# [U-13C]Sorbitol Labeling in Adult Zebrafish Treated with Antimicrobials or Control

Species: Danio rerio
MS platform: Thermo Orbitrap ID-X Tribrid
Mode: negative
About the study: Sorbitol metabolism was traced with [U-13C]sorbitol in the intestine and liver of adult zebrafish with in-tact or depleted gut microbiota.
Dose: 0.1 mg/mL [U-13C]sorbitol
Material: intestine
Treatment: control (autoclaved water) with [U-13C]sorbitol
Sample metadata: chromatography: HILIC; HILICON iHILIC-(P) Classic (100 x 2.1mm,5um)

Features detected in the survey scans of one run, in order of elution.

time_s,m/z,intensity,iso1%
476,112.052,3.8e4,-
476,88.045,4.5e3,-
477,392.202,2.7e4,13
477,117.019,1.8e4,-
477,243.099,5.6e3,11
477,262.135,4.5e3,-
477,261.133,1.4e5,2
477,131.059,1.4e4,-
478,165.040,2.2e4,-
478,283.114,1.0e4,-
478,103.041,7.8e3,-
479,212.067,9.1e3,-
480,73.030,4.9e3,-
480,293.178,5.0e3,-
481,165.041,3.5e4,4
481,259.130,7.1e3,-
482,89.037,6.6e3,-
483,170.045,4.9e3,-
483,116.072,6.7e3,-
483,91.050,4.3e3,-
484,89.025,1.2e5,2
484,165.042,9.3e3,-
484,259.132,4.8e3,-
484,83.025,4.2e3,-
484,117.020,1.2e4,-
485,226.998,8.8e3,-
485,170.043,7.1e3,-
485,236.005,4.4e3,-
486,345.144,9.1e3,13
487,387.166,1.0e4,15
488,135.033,9.1e3,-
489,242.081,1.0e5,4
489,375.154,1.9e4,12
489,147.030,1.3e4,-
489,75.009,1.0e4,-
489,202.035,6.2e3,-
490,74.025,1.3e5,1
490,292.072,6.6e3,11
491,156.992,5.0e3,-
491,74.025,1.4e5,-
492,99.009,3.6e4,-
492,200.054,7.5e3,-
492,455.098,5.5e3,-
492,141.020,7.3e3,-
494,270.101,5.4e3,-
494,319.091,5.0e3,-
494,145.014,6.8e3,-
495,119.037,9.2e3,-
495,141.020,7.9e3,-
495,89.025,1.4e5,-
495,146.966,1.3e4,-
495,120.038,1.3e4,-
495,258.182,9.1e3,9
495,116.934,6.7e3,-
495,395.083,4.1e3,-
496,155.002,1.5e5,1
496,123.902,1.3e5,-
496,254.015,1.9e4,-
496,68.996,1.9e4,-
496,171.030,1.8e4,7
496,87.009,8.8e3,-
496,288.033,5.6e3,-
497,99.009,6.9e4,2
497,182.989,6.7e4,2
497,125.900,5.8e4,-
497,130.087,3.0e4,-
497,174.957,2.5e4,-
497,73.030,2.0e4,-
497,108.012,1.5e4,-
497,156.991,1.2e4,-
497,155.002,1.4e5,1
497,217.003,3.3e4,7
497,162.982,2.6e4,-
497,114.936,2.4e4,-
497,415.106,6.9e3,-
497,185.045,4.9e3,-
497,134.895,4.3e3,-
498,266.052,5.6e4,3
498,94.981,2.2e4,-
498,129.019,7.6e3,-
498,147.946,7.1e3,-
498,79.957,5.4e3,-
498,283.266,5.4e3,-
498,230.016,4.3e3,-
498,203.050,8.3e3,-
499,154.018,1.9e4,-
499,127.897,7.2e3,-
499,185.009,5.1e3,-
500,79.958,9.2e4,-
500,248.042,6.1e4,3
500,292.035,4.8e3,-
500,328.071,6.8e3,-
500,383.115,5.1e3,15
501,89.025,8.4e4,-
501,174.958,5.3e3,-
501,125.900,2.1e4,-
501,167.023,6.0e3,-
502,99.010,5.7e3,-
504,206.012,7.2e3,-
504,88.041,6.0e3,-
